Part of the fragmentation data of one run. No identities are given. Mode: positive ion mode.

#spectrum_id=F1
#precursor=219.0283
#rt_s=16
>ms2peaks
84.087[8];95.062[5];97.029[4];115.037[3];119.011[7]
128.072[7];131.001[8];135.025[6];149.995[57];177.059[2]
195.012[6];203.036[5];204.088[6];219.031[100]

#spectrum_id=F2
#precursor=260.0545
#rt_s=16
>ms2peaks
81.033[3];84.080[3];88.081[4];89.041[2];100.075[3]
122.926[18];168.071[3];168.086[4];169.095[2];191.038[3]
191.080[5];198.063[3];202.149[2];203.056[3];214.020[3]
225.007[2];241.076[4];260.054[100]

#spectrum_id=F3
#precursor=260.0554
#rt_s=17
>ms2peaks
80.951[2];106.955[2];119.050[2];126.060[2];144.101[3]
147.117[2];170.063[1];173.052[2];202.060[1];213.075[2]
220.011[2];222.078[2];226.097[1];241.070[1];241.118[1]
244.116[1];250.147[1];260.055[100]

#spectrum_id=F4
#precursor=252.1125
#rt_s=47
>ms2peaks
86.033[6];126.056[11];130.087[6];136.064[100];137.047[81]
138.051[15];139.059[9];167.030[5];167.085[6];186.080[6]
191.026[8];205.093[8];211.007[7];212.135[6];233.122[6]
236.101[6];243.065[6];252.116[54]

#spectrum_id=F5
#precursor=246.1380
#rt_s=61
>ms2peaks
86.096[18];95.085[20];101.048[16];120.081[25];131.060[25]
161.098[15];166.060[24];179.026[13];186.022[15];190.069[20]
203.029[14];212.039[12];222.991[13];226.114[13];228.129[23]
229.121[20];238.186[12];246.135[100]

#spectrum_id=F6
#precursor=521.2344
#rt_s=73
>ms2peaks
115.062[4];129.112[3];159.034[5];166.085[5];270.089[3]
271.111[3];272.115[100];273.115[15];275.079[10];280.103[3]
298.075[3];318.098[3];335.168[3];350.197[4];365.782[4]
429.226[3];442.652[3];519.182[6]

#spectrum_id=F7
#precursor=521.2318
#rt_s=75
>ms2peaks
120.083[6];159.028[6];161.982[5];166.083[5];209.111[3]
229.015[3];232.046[3];240.015[3];263.088[3];269.097[4]
272.113[100];273.116[19];275.076[12];292.161[4];314.103[5]
335.190[5];339.064[4];464.103[3]

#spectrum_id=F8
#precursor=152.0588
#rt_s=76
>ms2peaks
88.953[6];128.021[7];133.007[5];135.032[19];152.059[100]

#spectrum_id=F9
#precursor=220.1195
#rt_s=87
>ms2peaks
91.063[11];96.045[10];98.021[13];112.080[14];116.037[23]
127.079[12];131.006[18];132.104[13];134.030[12];174.029[11]
174.111[14];177.010[13];184.097[16];195.028[11];201.015[14]
202.137[15];203.031[14];220.121[100]

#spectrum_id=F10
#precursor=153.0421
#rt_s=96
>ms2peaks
110.037[8];110.980[5];136.016[9];153.044[100]

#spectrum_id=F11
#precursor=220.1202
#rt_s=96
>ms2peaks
85.064[5];90.056[22];95.085[4];113.115[4];118.951[5]
132.046[4];141.054[4];158.085[4];160.086[4];169.110[4]
175.041[5];178.060[5];184.105[4];188.125[4];191.131[4]
196.105[5];202.111[12];220.121[100]

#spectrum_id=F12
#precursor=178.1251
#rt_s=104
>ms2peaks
78.878[2];81.068[3];107.050[3];112.088[3];116.979[1]
119.050[13];119.999[4];129.100[4];130.053[3];137.061[2]
144.981[3];149.016[2];151.091[3];157.039[4];158.040[3]
162.138[3];167.040[3];178.125[100]

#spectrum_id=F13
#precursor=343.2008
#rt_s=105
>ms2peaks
110.072[95];147.076[56];185.091[52];209.093[63];215.083[50]
227.106[69];229.129[71];230.114[61];241.120[55];245.160[67]
271.799[63];286.143[100];313.203[96];326.143[51];326.177[54]
337.173[68];341.164[67];341.195[56]

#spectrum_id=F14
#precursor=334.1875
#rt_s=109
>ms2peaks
85.029[9];86.096[28];109.104[9];116.073[10];129.106[7]
132.104[8];137.062[10];147.118[6];185.163[9];201.092[10]
215.094[11];215.141[9];243.138[8];315.158[14];324.171[26]
332.178[20];332.217[15];334.187[100]

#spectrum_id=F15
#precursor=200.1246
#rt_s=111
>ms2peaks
86.096[34];101.099[11];112.086[31];116.073[16];131.976[8]
132.103[9];132.965[8];137.107[12];154.144[8];171.062[8]
176.113[8];177.121[17];182.082[9];191.122[17];196.161[9]
197.111[9];197.165[9];200.124[100]

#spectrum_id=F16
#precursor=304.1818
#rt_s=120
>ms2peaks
84.078[49];85.030[52];86.095[100];87.099[43];116.072[42]
120.084[42];121.048[42];127.075[46];130.051[53];156.076[45]
186.114[41];227.103[48];227.144[41];259.091[61];264.101[42]
273.160[43];287.137[55];302.208[91]

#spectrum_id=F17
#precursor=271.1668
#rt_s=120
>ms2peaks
110.074[11];116.073[8];127.091[7];129.105[16];135.118[7]
139.092[8];155.083[11];164.122[7];172.087[7];179.131[12]
192.116[7];208.040[9];217.130[10];238.143[8];243.104[10]
243.158[8];255.092[10];271.169[100]

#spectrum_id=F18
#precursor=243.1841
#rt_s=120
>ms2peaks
86.096[25];102.092[23];148.009[11];155.969[13];161.048[12]
166.043[14];170.118[15];178.060[14];178.078[12];178.128[14]
181.138[11];193.140[17];199.084[20];211.090[19];212.093[12]
213.045[11];225.121[15];243.187[100]

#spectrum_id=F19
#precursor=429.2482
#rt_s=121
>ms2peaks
118.084[4];188.105[4];197.094[8];211.110[8];219.080[4]
225.087[4];314.167[4];316.165[9];317.166[5];335.172[5]
370.187[6];405.221[4];409.214[10];410.215[7];411.189[4]
412.234[4];427.232[22];429.247[100]

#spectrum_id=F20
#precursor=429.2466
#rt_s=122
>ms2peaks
197.095[20];211.108[9];215.142[10];225.093[13];312.128[10]
314.172[13];316.163[16];333.152[10];356.179[10];409.205[11]
412.145[15];412.223[21];423.716[9];427.121[10];427.146[11]
427.205[27];427.251[28];429.248[100]

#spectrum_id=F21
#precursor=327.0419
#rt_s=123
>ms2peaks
116.071[20];188.019[22];211.143[18];213.127[29];232.031[17]
233.039[100];246.047[43];260.027[29];261.033[53];264.003[25]
279.030[20];279.997[68];295.019[38];308.030[91];309.019[34]
310.020[21];325.171[20];327.040[52]

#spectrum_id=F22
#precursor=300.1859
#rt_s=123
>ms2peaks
84.043[6];86.096[9];116.073[17];118.086[8];130.066[8]
136.078[9];137.054[7];138.058[8];157.131[10];163.044[12]
199.182[8];223.098[6];241.112[8];242.156[6];268.950[8]
283.177[8];298.182[16];300.184[100]

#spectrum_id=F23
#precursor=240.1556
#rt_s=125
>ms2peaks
107.051[18];110.071[32];116.072[48];123.996[12];126.055[17]
133.030[15];160.112[22];162.103[9];166.058[22];178.151[11]
179.087[9];209.163[14];221.031[9];221.106[13];221.150[10]
223.760[9];226.940[10];240.154[100]

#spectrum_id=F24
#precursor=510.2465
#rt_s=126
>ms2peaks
136.079[18];178.090[25];196.100[22];203.069[5];214.112[15]
218.120[8];263.139[16];265.077[10];279.138[11];313.160[9]
314.150[5];349.174[7];361.177[21];365.164[5];395.183[11]
456.215[9];508.261[10];510.246[100]

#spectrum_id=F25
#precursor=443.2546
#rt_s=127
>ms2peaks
178.091[17];181.135[17];183.120[12];213.128[38];214.103[12]
214.125[29];227.100[12];244.131[16];265.121[19];278.113[12]
328.192[15];423.226[20];441.155[14];441.193[21];441.228[29]
441.279[15];441.330[16];443.256[100]

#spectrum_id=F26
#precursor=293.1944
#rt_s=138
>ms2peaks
123.120[55];124.118[19];136.077[21];146.046[14];167.025[15]
175.092[15];193.049[14];193.142[84];202.113[39];232.052[13]
237.008[14];261.128[15];265.162[14];273.090[27];273.142[13]
275.808[16];291.139[14];293.195[100]

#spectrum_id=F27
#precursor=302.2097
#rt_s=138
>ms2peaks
86.095[55];120.083[16];125.115[18];132.103[28];143.121[80]
144.123[16];157.133[30];171.085[14];171.114[100];172.120[26]
181.061[13];185.128[44];210.112[13];235.140[13];236.119[14]
244.130[19];278.093[13];300.209[24]

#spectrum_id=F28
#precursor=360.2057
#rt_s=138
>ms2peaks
116.073[11];120.083[9];130.853[7];139.080[21];144.070[6]
156.078[6];200.132[9];217.156[10];226.113[7];239.094[9]
239.122[7];251.119[7];283.126[7];342.194[6];357.188[7]
358.149[7];358.202[21];360.206[100]

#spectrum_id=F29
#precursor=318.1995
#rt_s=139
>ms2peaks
85.039[100];86.040[18];102.089[43];120.082[26];123.120[18]
144.102[20];157.093[16];159.114[59];173.125[47];187.110[38]
201.125[69];241.113[19];246.094[18];255.076[19];257.155[41]
270.147[22];308.159[25];316.209[54]

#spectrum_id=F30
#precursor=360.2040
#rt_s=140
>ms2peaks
86.099[12];116.074[21];130.087[8];139.076[22];183.110[11]
200.131[12];201.127[17];211.110[8];215.146[9];239.092[9]
242.156[9];245.130[13];283.121[8];342.204[11];349.702[8]
358.204[15];358.226[11];360.203[100]

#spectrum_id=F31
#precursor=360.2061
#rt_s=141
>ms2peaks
86.097[21];116.071[28];120.081[21];126.091[17];140.105[15]
173.011[23];186.114[15];201.129[17];217.134[19];217.152[24]
228.134[30];229.137[20];232.125[15];339.078[25];343.201[14]
358.072[18];358.181[19];360.201[100]

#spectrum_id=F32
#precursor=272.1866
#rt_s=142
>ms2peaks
84.041[13];117.074[21];160.108[17];171.127[33];185.097[15]
198.098[15];208.105[15];211.025[16];211.119[17];214.141[24]
231.113[15];247.121[13];253.162[14];254.124[13];257.089[14]
261.131[14];264.141[18];272.184[100]

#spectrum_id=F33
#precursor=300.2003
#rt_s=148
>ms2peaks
116.075[9];123.121[11];129.066[9];159.067[20];159.092[24]
161.064[8];170.067[9];170.093[7];184.099[7];193.140[21]
202.110[12];203.120[8];216.124[26];228.133[7];243.087[7]
250.147[9];257.245[13];300.201[100]

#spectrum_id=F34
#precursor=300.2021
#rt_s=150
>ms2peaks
130.052[11];139.132[12];143.091[19];144.083[18];145.052[19]
155.089[13];159.093[46];193.141[50];202.106[15];229.088[19]
239.023[11];243.123[12];245.144[22];249.112[15];250.158[19]
279.078[18];285.125[13];300.202[100]

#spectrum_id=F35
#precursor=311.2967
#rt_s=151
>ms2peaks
84.080[25];86.096[15];95.087[18];97.103[24];123.118[14]
130.085[20];132.083[20];136.063[34];149.134[15];151.144[16]
153.054[18];155.147[14];157.129[14];247.246[35];263.245[16]
265.252[35];292.165[21];311.295[100]

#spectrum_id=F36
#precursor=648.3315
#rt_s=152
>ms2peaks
134.065[13];135.049[7];151.086[7];156.070[17];173.131[7]
212.126[8];213.127[17];214.109[7];215.142[10];219.131[10]
231.136[100];232.143[16];239.112[7];281.113[15];299.126[51]
300.129[12];317.136[13];648.336[34]

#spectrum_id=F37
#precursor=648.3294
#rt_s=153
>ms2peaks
156.066[27];181.052[10];187.145[10];197.133[9];213.125[28]
214.136[9];215.143[10];221.098[13];231.138[100];232.139[19]
233.143[10];239.104[16];281.114[14];299.126[37];317.138[19]
379.158[8];639.317[10];648.332[19]

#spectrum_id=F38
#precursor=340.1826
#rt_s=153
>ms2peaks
85.029[20];86.097[33];151.075[14];166.087[18];199.113[15]
202.109[24];225.135[15];227.177[30];235.099[14];256.136[15]
281.104[17];287.203[19];298.107[14];320.159[17];338.111[19]
338.159[16];338.178[20];340.179[100]

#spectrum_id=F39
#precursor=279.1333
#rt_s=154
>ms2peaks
86.097[37];87.100[8];93.070[9];120.085[21];125.075[8]
143.095[11];166.050[17];207.127[8];208.150[8];218.120[21]
226.161[12];232.100[21];255.186[9];258.050[8];262.142[11]
262.188[8];265.081[8];279.131[100]

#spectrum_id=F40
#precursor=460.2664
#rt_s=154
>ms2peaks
86.096[16];116.072[27];168.139[11];178.086[14];188.044[11]
196.097[18];214.109[12];229.157[16];231.099[11];247.119[11]
263.179[23];311.196[23];345.212[14];406.237[21];426.181[13]
458.247[21];458.296[13];460.266[100]

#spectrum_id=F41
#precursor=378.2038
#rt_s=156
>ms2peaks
116.075[51];120.083[50];182.086[22];215.120[36];215.139[67]
233.129[18];245.114[35];261.127[35];263.109[17];263.144[32]
264.143[18];279.108[19];279.134[19];287.119[22];318.163[18]
353.105[24];376.188[85];378.207[100]

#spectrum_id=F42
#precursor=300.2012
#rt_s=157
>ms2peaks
81.045[10];86.094[8];102.094[20];116.073[9];121.091[8]
123.119[8];133.069[8];139.050[8];143.120[15];159.080[8]
176.071[21];189.125[7];193.139[32];202.109[11];216.125[25]
274.150[8];281.165[15];300.202[100]

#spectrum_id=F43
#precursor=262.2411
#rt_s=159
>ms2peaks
84.079[4];95.085[6];102.038[5];116.079[8];132.108[7]
141.128[8];145.102[4];158.123[4];165.126[4];174.980[4]
202.107[5];215.063[4];215.117[8];227.068[4];239.133[4]
240.173[7];250.077[4];262.239[100]

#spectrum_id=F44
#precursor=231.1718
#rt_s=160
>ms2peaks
97.994[37];102.061[24];124.084[26];156.119[28];164.038[41]
167.097[27];173.118[27];188.033[34];192.054[25];196.176[29]
205.140[35];212.118[22];213.128[28];214.041[37];220.102[25]
221.087[30];222.083[23];231.175[100]

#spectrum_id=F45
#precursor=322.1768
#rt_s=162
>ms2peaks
84.080[16];116.071[25];138.097[24];150.055[14];151.125[16]
161.134[18];164.076[27];165.074[16];182.087[22];221.100[13]
221.161[14];230.153[15];269.127[18];303.137[15];304.167[13]
314.147[15];320.191[15];322.181[100]

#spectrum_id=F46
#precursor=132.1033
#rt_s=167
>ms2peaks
86.096[95];98.016[7];113.962[13];132.105[100]

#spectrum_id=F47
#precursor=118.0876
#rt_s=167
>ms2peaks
117.069[4];118.087[100]

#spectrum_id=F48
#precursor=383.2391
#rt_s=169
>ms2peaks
146.108[45];154.111[44];165.092[44];165.141[39];227.150[41]
250.175[50];257.844[41];268.165[54];308.201[42];329.217[55]
347.191[100];347.223[82];363.173[60];364.205[44];365.201[74]
376.191[40];381.194[49];383.237[63]

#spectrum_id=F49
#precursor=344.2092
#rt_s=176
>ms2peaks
95.085[6];116.075[12];119.088[8];136.079[7];138.059[7]
147.085[9];185.167[11];196.132[9];213.161[14];214.164[8]
227.183[7];239.133[7];280.164[7];283.174[8];328.140[11]
342.139[8];342.202[9];344.207[100]

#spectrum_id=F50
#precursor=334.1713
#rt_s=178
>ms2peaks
133.031[12];136.076[27];173.134[12];177.103[16];205.098[14]
222.150[16];240.171[16];269.191[12];288.166[21];296.080[12]
297.182[14];314.096[13];314.185[13];315.184[18];317.217[13]
332.180[15];332.267[17];334.173[100]

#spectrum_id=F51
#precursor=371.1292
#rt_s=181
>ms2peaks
116.072[4];118.084[4];136.075[4];148.078[43];149.085[4]
166.088[100];167.092[9];200.040[4];215.141[6];273.161[9]
291.173[61];292.176[11];299.200[4];315.231[5];333.213[7]
369.193[6];369.302[4];371.129[8]

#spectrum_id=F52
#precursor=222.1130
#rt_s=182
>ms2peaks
131.018[17];134.996[11];143.088[17];152.008[14];162.029[14]
171.000[12];180.053[10];185.067[11];197.131[13];199.122[16]
200.102[13];201.053[12];201.143[14];204.100[17];205.200[10]
217.073[10];220.024[10];222.116[100]

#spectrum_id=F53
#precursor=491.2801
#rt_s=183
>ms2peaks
116.073[5];120.082[7];127.051[6];132.084[7];145.062[100]
151.121[6];200.126[5];213.127[13];219.115[5];221.159[6]
263.141[22];304.150[7];311.217[5];471.231[7];484.241[5]
488.274[11];489.249[12];491.281[83]

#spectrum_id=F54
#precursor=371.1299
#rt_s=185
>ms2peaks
116.072[3];148.078[16];149.079[3];166.088[100];167.092[8]
198.113[5];200.039[3];208.065[3];215.143[6];227.179[5]
228.034[5];273.165[9];274.166[4];291.172[31];292.176[7]
309.199[4];369.185[3];369.238[3]

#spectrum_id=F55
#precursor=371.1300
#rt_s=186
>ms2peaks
84.940[4];86.096[5];91.052[4];116.071[5];148.077[25]
166.088[100];198.114[5];200.039[5];215.139[12];216.128[5]
255.156[4];273.162[8];277.116[5];291.176[42];292.175[9]
369.197[8];369.238[5];369.265[4]

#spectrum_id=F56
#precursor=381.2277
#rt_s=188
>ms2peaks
116.074[11];120.082[10];136.084[13];143.087[11];147.119[32]
187.116[9];192.089[10];193.124[44];225.129[17];303.168[12]
361.228[15];363.160[17];363.218[100];364.223[31];365.223[11]
379.162[18];379.210[25];379.243[19]

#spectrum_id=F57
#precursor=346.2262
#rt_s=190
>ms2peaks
86.096[27];119.090[14];121.104[19];129.071[16];143.086[18]
157.021[14];185.106[15];189.098[16];203.132[28];207.179[16]
227.176[19];287.161[15];313.190[20];318.220[18];331.133[14]
344.156[21];344.228[22];346.223[100]

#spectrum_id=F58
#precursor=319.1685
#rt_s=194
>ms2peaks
132.089[26];176.110[21];180.110[35];186.099[19];188.076[33]
191.076[25];196.100[21];228.131[19];239.139[19];244.132[20]
246.139[65];285.125[31];289.916[20];299.197[21];301.162[35]
303.137[29];317.153[21];319.171[100]

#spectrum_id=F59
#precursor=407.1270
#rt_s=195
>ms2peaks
86.100[7];98.059[7];116.070[20];171.109[8];172.122[7]
202.087[66];211.115[7];245.132[7];247.146[10];273.122[9]
278.130[7];291.204[8];313.116[12];325.154[100];326.156[9]
388.181[12];405.195[23];405.261[7]

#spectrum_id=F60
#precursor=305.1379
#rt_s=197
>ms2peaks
120.081[2];121.084[1];124.081[6];134.101[1];138.092[2]
144.102[2];158.111[1];159.119[2];180.104[24];181.108[8]
182.108[1];218.095[3];261.148[1];276.113[2];287.129[3]
292.173[1];303.170[6];305.140[100]

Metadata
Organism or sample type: Mus musculus
Instrument: maXis
Preparation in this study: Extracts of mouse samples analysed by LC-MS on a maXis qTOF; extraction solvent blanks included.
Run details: genotype: Cd8a knockout; model: MUP-uPA
Dataset: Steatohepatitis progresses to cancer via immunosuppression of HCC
